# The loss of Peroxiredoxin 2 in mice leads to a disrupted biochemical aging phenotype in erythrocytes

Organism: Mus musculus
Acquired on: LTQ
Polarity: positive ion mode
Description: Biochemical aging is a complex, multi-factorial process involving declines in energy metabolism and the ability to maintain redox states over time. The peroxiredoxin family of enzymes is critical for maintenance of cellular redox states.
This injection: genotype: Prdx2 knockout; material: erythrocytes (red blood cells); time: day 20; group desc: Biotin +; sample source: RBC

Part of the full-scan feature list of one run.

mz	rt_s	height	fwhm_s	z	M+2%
261.3	357	1.8e4	6	-	-
343.4	357	1.8e4	6	-	-
458.3	357	1.6e4	7	-	-
317.4	357	1.4e4	4	-	-
444.3	357	1.2e4	4	-	-
293.0	357	1.1e4	5	-	-
118.7	357	9.9e3	4	-	-
773.6	357	2.3e4	6	-	-
238.2	357	1.3e4	6	-	-
723.0	357	1.1e4	2	-	-
118.2	357	1.1e4	5	-	-
664.3	357	1.8e4	4	-	-
765.5	358	4.0e4	4	-	-
160.4	358	3.4e4	3	-	-
662.7	358	1.9e4	2	-	-
145.2	358	1.4e4	7	-	-
288.1	358	1.3e4	2	-	-
700.6	358	1.1e4	3	-	-
216.1	358	1.0e4	4	-	-
252.2	358	9.5e3	6	-	-
384.2	358	4.8e4	2	-	-
218.2	358	1.2e4	2	-	-
552.6	359	1.2e4	6	-	-
485.2	359	1.0e4	4	-	-
829.2	359	3.4e4	4	-	-
701.5	359	2.7e4	4	-	-
866.6	359	1.3e4	3	-	-
620.1	360	6.1e4	2	-	-
828.6	360	5.9e4	2	-	-
816.6	360	5.7e4	9	-	-
830.6	360	3.8e4	2	-	-
530.3	360	2.9e4	1	-	-
819.7	360	2.3e4	5	-	-
855.3	360	2.2e4	2	-	-
523.4	360	2.1e4	3	-	-
766.5	360	1.7e4	2	-	-
564.6	360	1.2e4	4	-	-
715.3	360	3.8e4	3	-	-
783.2	360	2.2e4	2	-	-
603.9	360	2.1e4	3	-	-
876.4	360	2.0e4	3	-	-
540.4	360	1.8e4	3	-	-
838.5	360	6.1e4	2	-	-
795.2	360	1.6e4	5	-	-
819.1	361	6.3e4	4	-	-
456.0	361	5.6e4	3	-	-
623.2	361	4.0e4	4	-	-
542.4	361	1.7e4	4	-	-
485.0	361	1.7e4	4	-	-
682.9	361	9.9e3	3	-	-
831.2	361	2.6e4	3	-	-
621.7	361	2.6e4	3	-	-
469.1	361	1.6e4	2	-	-
264.3	361	9.9e3	3	-	-
621.2	362	4.5e4	4	-	-
799.4	362	4.5e4	2	-	-
524.0	362	2.9e4	5	-	-
573.3	362	2.1e4	1	-	-
723.8	362	1.9e4	3	-	-
429.1	362	1.2e4	2	-	-
495.9	362	7.9e4	2	1	-
512.2	362	5.7e4	2	1	-
797.6	362	3.3e4	3	-	-
757.6	362	2.9e4	3	-	-
503.2	362	2.3e4	2	-	-
845.5	362	1.7e4	3	-	-
874.8	362	1.4e4	2	-	-
468.3	362	1.2e4	4	-	-
829.5	362	3.4e4	2	-	-
514.3	362	2.1e4	2	-	-
137.2	362	1.3e4	8	-	-
364.5	363	3.9e4	3	-	-
529.2	363	2.7e4	3	-	-
664.4	363	1.1e4	3	-	-
133.1	364	3.9e4	3	-	-
661.5	364	1.6e4	2	-	-
204.3	364	7.0e4	2	-	-
526.1	364	9.5e3	3	-	-
829.2	365	5.6e4	4	-	-
447.3	365	2.5e4	2	-	-
844.0	365	2.4e4	2	-	-
844.9	365	2.3e4	2	-	-
495.6	365	2.2e4	4	-	-
854.6	365	2.0e4	2	-	-
428.2	365	1.8e4	2	-	-
876.7	365	1.8e4	3	-	-
365.6	365	1.5e4	4	-	-
319.3	365	1.5e4	2	-	-
591.4	365	1.3e4	1	-	-
267.1	365	9.8e3	2	-	-
846.9	365	2.9e4	3	-	-
367.3	365	2.6e4	4	-	-
870.4	365	2.6e4	3	1	-
494.3	365	2.1e4	2	-	-
343.4	365	1.9e4	4	-	-
315.2	365	1.7e4	6	-	-
876.1	365	1.7e4	3	-	-
509.7	365	1.5e4	3	-	-
132.2	365	1.4e4	2	-	-
600.2	365	1.3e4	2	-	-
282.2	365	1.2e4	4	-	-
769.7	365	1.2e4	5	-	-
253.2	365	1.1e4	3	-	-
363.2	365	1.0e4	1	-	-
744.3	365	4.7e4	6	-	-
794.4	365	4.3e4	2	1	-
894.6	365	4.0e4	3	1	-
302.7	365	3.2e4	2	-	-
260.2	365	1.8e4	4	-	-
870.8	365	1.4e4	3	-	-
386.3	365	1.3e4	5	-	-
131.2	365	1.1e4	4	-	-
696.0	365	1.1e4	4	-	-
424.5	366	3.4e4	3	-	-
422.3	366	2.9e4	1	-	-
170.2	366	2.2e4	9	-	-
783.8	366	1.7e4	3	-	-
693.2	366	1.6e4	2	-	-
449.7	366	1.6e4	4	-	-
310.0	366	1.5e4	2	-	-
672.2	366	1.5e4	4	-	-
858.4	366	1.4e4	6	-	-
370.4	366	1.3e4	2	-	-
289.1	366	1.1e4	2	-	-
458.4	366	9.4e3	4	-	-
833.9	366	5.4e4	2	-	-
896.5	366	4.9e4	5	-	-
894.4	366	4.8e4	4	1	-
825.6	366	4.2e4	3	-	-
824.6	366	4.2e4	2	-	-
898.4	366	4.1e4	6	-	-
840.4	366	3.7e4	3	-	-
160.4	366	3.4e4	3	-	-
304.7	366	2.7e4	2	-	-
521.1	366	2.4e4	2	-	-
485.4	366	1.9e4	3	1	-
258.2	366	1.9e4	3	-	-
429.4	366	1.9e4	4	-	-
852.1	366	1.8e4	5	-	-
520.1	366	1.4e4	3	-	-
430.1	366	1.3e4	2	-	-
446.2	366	1.2e4	3	-	-
330.7	366	7.4e4	8	-	-
818.6	366	7.3e4	7	-	-
431.3	366	6.3e4	3	-	-
833.4	366	5.9e4	3	-	-
468.1	366	4.2e4	2	-	-
191.1	366	3.1e4	4	-	-
220.9	366	2.7e4	7	-	-
888.4	366	2.6e4	2	-	-
313.1	366	2.5e4	2	-	-
338.2	366	2.2e4	8	-	-
316.2	366	1.6e4	5	-	-
321.0	366	1.6e4	7	-	-
463.5	366	1.6e4	6	-	-
877.8	366	1.5e4	3	-	-
893.6	366	1.4e4	2	-	-
159.2	366	1.4e4	6	-	-
134.2	366	1.4e4	7	-	-
496.4	366	1.4e4	4	-	-
856.7	366	1.3e4	3	-	-
311.1	366	1.3e4	4	-	-
334.8	366	1.2e4	2	-	-
425.0	367	4.4e4	3	-	-
129.1	367	3.9e4	6	-	-
328.0	367	3.4e4	3	-	-
490.3	367	2.4e4	7	-	-
517.2	367	2.4e4	2	-	-
267.1	367	2.3e4	2	-	-
244.3	367	2.3e4	2	-	-
652.4	367	2.0e4	4	-	-
738.3	367	1.9e4	4	-	-
533.5	367	1.8e4	4	-	-
405.2	367	1.7e4	7	-	-
519.2	367	1.7e4	7	-	-
530.4	367	1.7e4	4	-	-
518.2	367	1.4e4	3	-	-
459.0	367	1.3e4	3	-	-
545.3	367	1.1e4	4	-	-
849.9	367	3.9e4	4	-	-
703.4	367	3.7e4	2	-	-
332.8	367	3.5e4	8	-	-
681.3	367	3.0e4	3	-	-
336.9	367	3.0e4	7	-	-
815.7	367	2.7e4	2	-	-
883.6	367	2.6e4	3	-	-
899.5	367	2.4e4	6	-	-
846.1	367	2.1e4	6	-	-
368.4	367	2.0e4	6	-	-
508.1	367	1.8e4	4	-	-
261.1	367	1.6e4	4	-	-
892.5	367	1.4e4	3	-	-
263.0	367	1.4e4	6	-	-
390.5	367	1.3e4	2	-	-
288.0	367	1.2e4	2	-	-
466.4	367	1.1e4	5	-	-
785.5	368	6.6e4	4	-	-
774.5	368	3.6e4	5	-	-
660.2	368	3.2e4	7	-	-
848.6	368	3.1e4	5	-	-
